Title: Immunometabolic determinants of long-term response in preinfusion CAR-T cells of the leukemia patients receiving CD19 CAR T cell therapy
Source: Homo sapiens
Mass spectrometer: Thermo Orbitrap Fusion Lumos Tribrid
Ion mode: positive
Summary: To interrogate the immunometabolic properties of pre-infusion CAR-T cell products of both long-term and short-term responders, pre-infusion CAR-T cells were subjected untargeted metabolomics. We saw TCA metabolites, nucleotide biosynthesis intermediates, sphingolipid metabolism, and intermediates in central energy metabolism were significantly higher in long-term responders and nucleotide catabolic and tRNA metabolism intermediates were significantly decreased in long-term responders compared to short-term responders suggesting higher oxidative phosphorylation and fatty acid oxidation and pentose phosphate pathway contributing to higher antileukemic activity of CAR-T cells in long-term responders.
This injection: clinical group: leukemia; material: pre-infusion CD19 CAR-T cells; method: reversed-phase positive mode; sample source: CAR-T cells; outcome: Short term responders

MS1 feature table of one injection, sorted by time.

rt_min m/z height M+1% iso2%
0.83 101.0083 1.7e5 - -
0.83 224.0634 1.3e6 - -
0.83 182.9024 5.2e5 - -
0.83 227.2191 3.7e5 - -
0.83 239.9667 3.1e5 - -
0.83 130.0862 2.8e5 - -
0.83 225.9867 2.7e5 - -
0.84 218.1864 2.4e5 - -
0.85 318.9375 1.1e6 - -
0.85 386.9250 1.0e6 - -
0.85 454.9124 9.5e5 - -
0.85 147.1129 5.1e5 - -
0.86 140.0681 1.2e6 - -
0.86 220.9346 1.2e6 - -
0.86 356.9092 1.0e6 - -
0.86 590.8872 8.4e5 - -
0.86 722.8560 7.9e5 - -
0.86 654.8687 6.5e5 - -
0.86 790.8424 6.2e5 - -
0.86 858.8300 6.2e5 - -
0.86 926.8163 5.2e5 - -
0.87 424.8964 1.5e6 - -
0.87 793.8479 1.5e6 52 -
0.87 759.8538 1.5e6 - -
0.87 657.8731 1.4e6 51 -
0.87 492.8839 1.3e6 - -
0.87 696.8460 1.2e6 - -
0.87 560.8713 1.2e6 - -
0.87 764.8339 1.1e6 - -
0.87 832.8212 1.1e6 - -
0.87 733.8484 1.1e6 - -
0.87 628.8585 1.0e6 - -
0.87 767.8416 9.5e5 - -
0.87 900.8082 9.0e5 - -
0.87 968.7944 6.9e5 - -
0.87 828.3423 6.8e5 - -
0.87 794.3487 6.3e5 125 -
0.87 658.3748 4.9e5 - -
0.87 998.3105 4.8e5 - -
0.88 929.8226 1.5e6 - -
0.88 725.8605 1.5e6 60 -
0.88 963.8157 1.4e6 - -
0.88 623.8792 1.1e6 - -
0.88 1099.7891 1.1e6 - -
0.88 1031.8018 1.1e6 - -
0.88 1088.7931 1.0e6 - -
0.88 801.8358 9.7e5 - -
0.88 835.8294 9.6e5 - -
0.88 699.8546 9.3e5 - -
0.88 1039.7898 7.6e5 - -
0.88 971.8029 7.2e5 - -
0.88 665.8612 7.2e5 - -
0.88 1005.7978 6.8e5 - -
0.88 631.8676 5.8e5 - -
0.88 196.9613 5.7e5 - -
0.88 440.8696 4.6e5 - -
0.88 135.0027 3.7e5 - -
0.89 1063.7940 1.0e6 - -
0.89 1097.7875 7.3e5 - -
0.89 1405.7315 6.5e5 - -
0.89 937.8103 5.1e5 - -
0.90 1133.7838 1.5e6 - -
0.90 1053.4498 1.1e6 - -
0.90 825.8390 9.4e5 - -
0.90 655.8706 8.5e5 - -
0.90 396.0811 8.5e5 - -
0.91 1030.7882 1.5e6 - -
0.91 1229.4243 1.5e6 - -
0.91 1088.4594 1.5e6 - -
0.91 1144.0983 1.4e6 - -
0.91 927.8189 1.3e6 - -
0.91 609.3713 1.3e6 - -
0.91 1365.3984 1.3e6 - -
0.91 1003.7946 1.3e6 - -
0.91 100.7581 1.2e6 - -
0.91 995.8061 1.2e6 - -
0.91 1201.7707 1.1e6 - -
0.91 1066.1305 1.1e6 - -
0.91 1008.1249 1.0e6 - -
0.91 1156.7793 9.9e5 - -
0.91 1360.4067 9.0e5 - -
0.91 859.8321 8.9e5 - -
0.91 1297.7417 8.7e5 - -
0.91 1255.7492 8.1e5 - -
0.91 1207.7578 7.9e5 - -
0.91 621.8767 7.2e5 - -
0.91 1116.7775 6.3e5 - -
0.92 1194.7489 1.5e6 - -
0.92 1024.7816 1.5e6 - -
0.92 472.9021 1.3e6 - -
0.92 616.8565 1.3e6 - -
0.92 1153.2698 1.2e6 - -
0.92 1092.7674 1.2e6 - -
0.92 1330.7227 1.2e6 - -
0.92 167.0678 9.7e5 - -
0.93 541.1211 1.3e6 - -
0.93 258.8994 1.2e6 - -
0.93 221.1513 1.1e6 - -
0.94 185.0422 1.2e6 - -
0.94 202.0880 9.7e5 - -
0.94 153.0523 9.2e5 - -
0.94 348.9901 8.2e5 - -
0.94 181.0948 7.9e5 - -
0.97 482.9694 1.4e6 - -
0.98 138.9064 1.5e6 - -
0.98 260.8148 1.4e6 - -
0.98 588.6114 1.3e6 - -
0.98 200.8593 1.3e6 - -
0.98 532.6502 1.3e6 - -
0.98 596.6643 1.2e6 - -
0.98 140.9034 1.1e6 - -
0.98 538.7053 1.0e6 - -
0.98 260.8624 9.9e5 - -
0.98 158.9220 8.0e5 - -
0.98 716.5752 7.8e5 - -
0.98 520.7175 5.9e5 - -
0.98 258.8653 1.5e6 - -
0.98 344.8445 1.2e6 - -
0.98 458.7648 1.1e6 - -
0.98 460.7619 1.1e6 - -
0.98 402.8031 1.1e6 - -
0.98 660.6599 5.0e5 - -
0.98 336.8394 3.8e5 - -
0.99 126.0219 1.0e6 - -
0.99 462.8063 8.9e5 - -
0.99 322.8627 6.1e5 - -
0.99 300.8629 6.0e5 - -
0.99 522.9878 5.9e5 - -
0.99 143.9881 5.7e5 - -
0.99 289.9447 5.4e5 - -
0.99 420.8219 3.9e5 - -
0.99 216.0632 2.9e5 - -
1.00 524.8063 9.2e5 - -
1.00 278.8809 8.3e5 - -
1.00 398.8395 5.8e5 - -
1.00 244.8964 5.0e5 - -
1.00 214.0061 3.8e5 - -
1.01 170.0423 1.3e6 - -
1.01 622.7832 1.3e6 - -
1.01 192.0244 1.1e6 - -
1.01 280.0920 8.7e5 - -
1.01 115.0388 8.6e5 - -
1.01 664.9819 7.6e5 - -
1.01 600.8015 5.9e5 - -
1.01 784.9403 5.7e5 - -
1.01 480.8425 5.0e5 - -
1.01 311.9834 4.9e5 - -
1.01 518.9996 4.7e5 - -
1.01 283.0191 4.7e5 - -
1.01 209.0727 4.6e5 - -
1.01 240.9251 4.1e5 - -
1.01 904.8979 3.9e5 - -
1.01 602.9815 3.5e5 - -
1.01 582.9975 2.6e5 - -
1.01 518.7987 2.4e5 - -
1.01 400.0506 2.4e5 - -
1.01 253.0085 2.2e5 - -
1.01 290.0014 2.0e5 - -
1.01 274.9905 1.8e5 - -
1.02 882.9168 1.4e6 17 -
1.02 325.0272 1.1e6 - -
1.02 580.9998 9.7e5 - -
1.02 1002.8755 8.6e5 - -
1.02 860.9349 6.7e5 - -
1.02 132.0655 6.1e5 - -
1.02 221.0422 6.0e5 - -
1.02 980.8930 5.3e5 - -
1.02 778.9325 4.3e5 - -
1.02 116.0705 3.5e5 - -
1.02 169.0859 3.4e5 - -
1.02 444.9863 3.4e5 - -
1.02 151.0754 2.7e5 - -
1.02 477.0148 2.5e5 - -
1.02 958.9121 2.4e5 - -
1.02 528.0973 2.2e5 - -
1.02 183.0765 2.2e5 - -
1.03 621.0178 1.4e6 - -
1.03 1023.0922 9.4e5 - -
1.03 127.0389 9.2e5 - -
1.03 539.0153 9.0e5 14 -
1.03 113.0344 7.8e5 - -
1.03 125.0363 7.5e5 - -
1.03 658.9742 7.4e5 - -
1.03 111.0440 5.3e5 - -
1.03 171.0764 5.2e5 - -
1.03 143.0339 4.6e5 - -
1.03 141.0546 3.7e5 - -
1.03 838.9537 2.8e5 - -
1.03 641.1808 2.8e5 - -
1.03 1143.0504 2.7e5 - -
1.03 181.1588 2.5e5 - -
1.03 167.0895 2.2e5 - -
1.03 154.0499 2.0e5 - -
1.03 174.0761 1.9e5 - -
1.03 161.0959 1.8e5 - -
1.04 147.0652 8.8e5 - -
1.04 619.1989 8.2e5 27 -
1.04 881.1511 8.0e5 - -
1.04 129.0546 7.9e5 - -
1.04 176.1393 5.4e5 - -
